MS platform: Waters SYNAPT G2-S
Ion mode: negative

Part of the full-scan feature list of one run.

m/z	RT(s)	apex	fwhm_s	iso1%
117.019	68	1.1e4	6	-
319.066	68	6.7e3	5	-
581.168	68	6.6e3	5	25
481.067	69	1.8e4	5	15
250.057	69	9.1e3	3	-
263.022	70	6.5e4	4	8
303.028	70	4.3e4	4	-
634.065	70	9.3e3	3	-
524.109	70	6.0e3	4	28
507.132	71	7.4e3	3	-
192.981	72	9.5e3	4	-
381.011	72	8.0e3	5	13
359.071	73	2.8e4	3	-
440.080	73	1.6e4	4	19
493.080	73	7.8e3	4	18
265.119	74	5.8e4	4	13
173.009	74	1.5e4	7	6
205.035	74	1.0e4	8	7
244.998	74	8.1e3	15	13
227.067	75	5.9e3	3	-
279.995	76	3.6e5	5	-
200.002	76	2.7e4	5	-
161.045	76	2.6e4	6	7
281.991	76	2.2e4	5	8
324.071	77	1.6e5	4	12
424.035	77	1.2e5	5	-
649.147	77	2.7e4	4	-
263.077	77	1.0e4	6	13
175.025	77	9.3e3	5	8
258.991	77	9.0e3	6	9
113.024	77	8.1e3	5	-
218.997	77	6.0e3	7	11
328.044	80	5.5e4	3	10
267.073	80	2.4e4	3	-
275.022	80	1.0e4	3	-
174.077	81	7.2e3	4	-
204.981	82	9.6e5	4	5
188.002	82	1.4e5	3	6
125.024	82	7.2e4	4	5
432.949	82	9.7e3	3	-
252.054	83	6.7e3	4	-
319.066	84	1.4e5	4	10
358.076	84	1.4e4	3	17
234.991	84	1.1e4	4	8
215.103	85	1.0e5	3	8
173.093	85	1.1e4	3	-
326.051	85	6.9e3	3	-
413.106	86	1.4e4	4	17
182.046	87	3.5e4	5	-
138.056	87	1.8e4	5	-
263.022	87	8.6e3	5	-
395.027	87	7.8e3	5	-
452.080	87	6.8e3	6	24
340.066	88	9.1e3	5	16
174.077	88	8.2e3	5	-
216.087	88	7.3e3	6	10
194.049	90	3.5e4	5	9
305.044	90	7.1e3	5	-
277.001	91	2.3e4	6	-
329.086	91	1.1e4	7	-
280.973	91	9.3e3	7	11
278.001	91	5.7e3	5	-
258.991	92	2.5e5	7	8
230.114	92	2.6e4	4	-
215.002	92	9.8e3	7	8
187.007	92	9.8e3	7	-
187.109	92	8.9e3	4	-
289.056	92	7.2e3	4	14
296.946	92	6.9e3	7	11
204.981	93	4.9e4	7	7
142.051	93	6.7e3	4	-
125.024	93	6.3e3	7	-
268.049	94	1.5e4	3	-
162.023	94	5.6e3	5	-
218.996	95	5.4e4	4	6
202.072	96	6.6e4	3	8
246.991	96	1.0e4	4	-
252.054	96	9.1e3	3	-
338.089	96	9.0e3	4	-
315.071	96	7.4e3	4	-
325.106	97	4.7e4	4	-
336.071	97	1.9e4	3	-
283.067	98	7.4e4	3	-
147.066	98	2.2e4	5	6
263.022	98	6.5e3	5	-
218.996	99	5.9e4	5	-
264.054	99	1.6e4	4	-
205.035	99	1.3e4	5	-
111.009	99	1.2e4	6	-
270.109	99	9.9e3	4	-
288.119	99	6.3e3	4	-
215.103	101	1.1e5	4	-
173.093	101	1.4e4	4	-
301.091	101	6.8e3	4	-
227.997	102	1.0e5	3	-
381.011	102	5.3e4	6	12
203.002	102	4.5e4	3	-
549.105	102	1.4e4	5	-
188.092	102	9.2e3	9	11
204.981	102	7.4e3	6	-
137.024	102	7.3e3	5	-
191.056	102	7.0e3	7	-
331.065	103	2.0e4	4	-
411.106	103	1.8e4	6	-
283.140	103	9.5e3	3	-
340.103	103	6.9e3	3	15
419.117	103	6.8e3	6	-
173.045	103	6.1e3	4	-
409.042	103	6.0e3	4	-
288.054	104	1.8e4	3	16
249.061	104	1.2e4	4	-
471.159	104	6.2e3	5	-
303.118	104	6.2e3	6	-
301.055	105	9.5e5	4	9
380.060	105	5.1e5	3	13
263.022	105	1.7e5	4	7
603.115	105	6.0e4	4	-
113.024	105	5.6e4	4	-
264.000	105	2.8e4	3	11
201.010	105	2.7e4	3	-
175.024	105	2.4e4	4	7
477.122	105	2.2e4	3	21
246.991	105	1.9e4	4	-
204.030	105	1.3e4	5	-
167.035	105	8.5e3	5	-
125.024	105	7.8e3	6	-
294.064	105	6.9e3	4	-
343.066	105	6.8e3	3	-
386.117	105	6.6e3	4	-
230.996	105	6.2e3	3	-
229.119	106	3.9e4	4	-
220.976	106	2.8e4	3	-
317.050	106	2.6e4	3	-
183.030	106	1.6e4	3	-
139.040	106	6.4e3	4	-
466.057	106	6.3e3	4	-
365.016	107	2.5e5	3	10
315.070	107	9.7e4	6	10
248.005	107	5.1e4	3	-
274.002	107	4.9e4	4	9
401.106	107	2.8e4	3	-
259.129	107	1.9e4	5	-
220.064	107	1.4e4	3	-
413.106	107	6.6e3	4	-
290.033	107	6.6e3	3	-
295.129	108	1.1e5	3	13
206.996	108	3.9e4	3	-
188.986	108	3.1e4	4	-
161.045	108	2.8e4	3	-
144.067	108	2.7e4	4	-
287.124	108	2.4e4	3	-
509.098	108	1.1e4	3	-
285.061	108	9.5e3	4	15
449.090	108	8.6e3	4	-
244.028	108	7.6e3	3	-
271.129	108	7.5e3	4	-
409.079	108	7.3e3	3	-
337.027	108	7.0e3	4	-
329.085	108	5.9e3	4	-
357.081	109	2.2e5	4	-
232.976	109	1.4e5	4	6
216.981	109	1.1e5	4	-
263.076	109	3.5e4	5	11
324.092	109	3.1e4	4	13
137.024	109	1.7e4	4	-
395.063	109	1.3e4	5	-
379.066	109	7.1e3	6	-
277.038	109	6.4e3	5	-
179.035	109	6.1e3	6	-
218.103	110	1.4e5	4	-
153.019	110	2.8e4	5	-
227.997	110	2.2e4	5	-
242.012	110	1.9e4	4	-
249.007	110	1.5e4	5	-
277.001	110	9.7e3	5	-
218.996	110	9.4e3	5	-
200.002	110	9.3e3	7	-
279.108	110	7.0e3	5	-
246.991	112	7.1e5	4	-
233.012	112	1.1e5	5	7
167.035	112	8.0e4	4	-
203.002	112	3.3e4	4	-
303.071	112	2.0e4	5	15
208.064	112	1.9e4	4	-
123.045	112	1.7e4	5	-
152.011	112	1.6e4	6	-
305.032	112	8.0e3	5	-
176.036	112	6.5e3	5	-
153.056	112	6.2e3	7	-
261.007	113	7.7e5	5	7
217.017	113	7.6e5	3	6
137.061	113	3.6e4	5	-
245.012	113	6.6e3	7	-
395.026	113	6.6e3	5	-
230.996	114	3.5e6	4	6
151.040	114	2.4e5	4	-
160.040	114	5.2e4	4	-
308.079	114	4.2e4	4	11
204.030	114	3.6e4	4	10
187.007	114	1.7e4	6	-
107.050	114	1.3e4	4	-
447.021	114	8.6e3	3	-
484.980	114	8.2e3	3	-
204.981	115	3.1e5	4	5
258.991	115	7.1e4	3	8
272.059	115	5.4e4	5	-
409.078	115	5.1e4	3	13
216.981	115	3.7e4	4	-
345.038	115	2.4e4	3	-
125.024	115	2.4e4	4	-
302.033	115	1.3e4	3	11
276.054	115	1.2e4	3	-
270.007	115	6.7e3	5	-
285.057	116	2.2e4	4	-
179.035	116	9.4e3	3	-
152.035	116	9.3e3	6	-
308.116	116	8.2e3	3	-
323.073	116	6.7e3	6	-
369.081	116	6.7e3	6	-
274.038	116	6.2e3	3	-
286.002	117	6.9e4	3	-
238.075	117	3.1e4	4	-
315.071	117	1.7e4	4	-
188.986	118	3.0e6	4	5
109.029	118	3.4e5	4	4
181.050	118	1.5e4	5	10
371.096	118	1.0e4	3	-
187.007	119	1.4e4	4	-
304.048	119	8.9e3	6	-
509.036	119	6.5e3	5	22
399.091	119	5.7e3	3	-
279.101	120	1.8e5	4	9
144.045	120	4.2e4	4	-
324.071	120	3.0e4	5	13
303.017	120	1.8e4	4	-
227.997	120	1.6e4	4	-
223.061	120	1.4e4	4	-
372.091	120	1.2e4	7	-
188.035	120	9.0e3	4	-
306.100	120	7.1e3	5	-
433.111	121	7.5e4	4	-
379.032	121	2.2e4	4	-
230.012	121	8.0e3	4	-
137.024	121	7.9e3	5	-
247.028	123	1.9e5	4	7
261.007	123	1.6e5	5	7
163.040	123	7.4e4	4	7
285.061	123	4.1e4	4	10
204.981	123	2.3e4	5	-
167.071	123	1.8e4	4	-
278.106	123	1.6e4	5	-
119.050	123	1.3e4	4	-
621.104	123	8.4e3	5	32
156.066	123	5.6e3	7	-
172.991	124	1.3e6	3	5
273.007	124	4.4e5	3	8
193.050	124	9.3e4	3	9
242.049	124	3.5e4	3	-
134.037	124	1.1e4	3	-
178.027	124	8.7e3	3	-
497.072	124	7.5e3	3	-
350.126	124	7.4e3	5	-
188.986	125	7.1e5	5	5
336.071	125	1.4e5	4	-
275.022	125	1.3e5	4	8
258.991	125	1.1e5	4	7
109.029	125	7.6e4	5	-
272.059	125	6.8e4	3	10
179.035	125	2.6e4	4	8
175.025	125	1.6e4	4	6
135.045	125	1.2e4	4	10
293.015	125	1.0e4	4	13
113.024	125	9.9e3	7	6
333.027	125	9.6e3	3	-
293.123	126	1.1e4	4	14
233.012	126	1.0e4	4	-
525.030	126	9.2e3	13	26
270.991	126	8.5e3	4	-
292.085	126	6.2e3	5	-
239.997	127	5.8e4	3	-
160.040	127	4.3e4	6	8
158.082	127	4.1e4	4	6
175.061	127	3.6e4	3	-
341.086	127	3.1e4	3	14
162.056	127	8.5e3	4	-
245.012	128	4.2e6	4	8
165.056	128	1.1e5	4	7
203.001	128	3.3e4	3	-
121.066	128	1.9e4	3	-
218.997	128	1.2e4	4	-
261.007	129	6.9e4	4	-
294.100	129	2.2e4	5	-
291.101	129	2.0e4	3	10
455.066	129	1.5e4	5	18
480.000	129	1.2e4	4	-
269.066	129	1.0e4	3	-
433.111	129	9.2e3	5	27
212.002	130	3.3e6	6	8
132.045	130	1.8e4	6	8
443.164	130	1.7e4	3	-
446.991	130	1.6e4	5	17
689.180	130	6.5e3	4	-
561.135	130	6.2e3	3	-
305.069	131	9.4e4	5	9
242.996	131	5.0e4	5	9
215.001	131	3.7e4	5	10
252.087	131	1.6e4	5	-
588.136	131	1.4e4	5	-
600.171	131	9.2e3	5	24
387.164	132	5.3e4	4	17
308.076	132	4.5e4	4	-
158.082	132	9.4e3	4	-
172.991	134	2.3e5	5	4
308.097	134	7.6e4	4	10
234.080	134	2.2e4	4	-
341.086	134	1.5e4	4	-
485.109	134	1.3e4	4	-
261.087	134	1.1e4	5	-
463.085	134	8.6e3	7	-
676.092	134	6.2e3	4	-
338.087	135	1.1e5	3	14
401.154	135	8.3e4	3	-
363.164	135	1.0e4	5	-
193.035	135	9.7e3	5	-
246.991	135	7.0e3	5	-
431.189	136	1.4e4	4	-
389.179	136	9.8e3	4	-
364.138	137	7.8e4	4	-
242.012	137	6.7e4	4	8
269.113	137	6.0e4	5	-
399.164	137	3.4e4	4	20
162.056	137	2.5e4	5	10
210.077	137	1.8e4	5	-
287.124	137	1.1e4	5	-
379.089	137	7.1e3	3	-
347.133	137	5.6e3	14	19
178.051	138	7.1e5	4	7
134.061	138	1.3e5	4	6
319.138	138	6.1e4	4	12
222.080	138	2.6e4	3	7
353.032	138	2.1e4	5	15
415.158	138	1.5e4	4	19
113.024	138	1.0e4	9	7
250.071	138	9.0e3	6	-
254.103	138	6.9e3	3	-
429.080	139	2.5e5	3	17
404.190	139	2.4e5	3	-
253.050	139	1.1e5	3	12
287.022	139	4.6e4	4	10
175.025	139	1.9e4	7	8
289.038	139	1.5e4	4	10
725.213	139	1.2e4	3	-
423.142	139	8.2e3	4	-
642.087	139	5.8e3	3	-
295.129	140	4.7e5	4	12
401.179	140	6.6e4	3	-
332.080	140	4.6e4	3	12
273.091	140	6.8e3	4	17
417.174	140	6.5e3	4	19
459.090	141	4.0e4	4	-
387.164	141	3.6e4	3	17
164.071	141	1.3e4	5	-
129.056	141	9.9e3	4	-
348.086	142	2.8e5	5	11
708.123	142	1.1e5	5	26
495.115	142	2.3e4	5	-
593.082	142	2.0e4	5	26
236.059	142	1.0e4	8	10
742.135	142	6.3e3	4	-
211.061	142	6.1e3	5	-
371.133	143	4.6e4	5	17
337.037	143	2.6e4	5	15
483.094	143	1.4e4	6	20
213.076	143	9.1e3	4	-
404.191	145	2.0e5	4	15
259.027	145	5.6e3	6	-
617.197	146	3.5e4	5	30
301.139	146	1.0e4	7	-
403.195	146	7.2e3	9	-
279.018	146	5.9e3	3	-
180.067	147	6.7e3	4	-
218.997	148	4.0e4	4	7
250.072	148	3.2e4	4	-
293.015	148	2.4e4	4	10
221.045	148	8.6e3	4	-
295.129	149	6.7e3	4	-
299.076	150	2.8e4	4	14
644.103	151	6.7e3	3	28
203.002	152	1.6e5	8	6
431.096	152	1.6e5	4	18
253.035	152	2.3e4	3	13
863.197	152	2.2e4	4	37
435.138	152	1.8e4	4	-
172.098	152	1.8e4	5	-
123.045	152	1.3e4	9	8
255.066	152	1.2e4	4	15
130.999	152	9.3e3	3	-
121.029	152	8.2e3	4	-
130.087	152	7.6e3	6	-
529.062	152	7.5e3	5	26
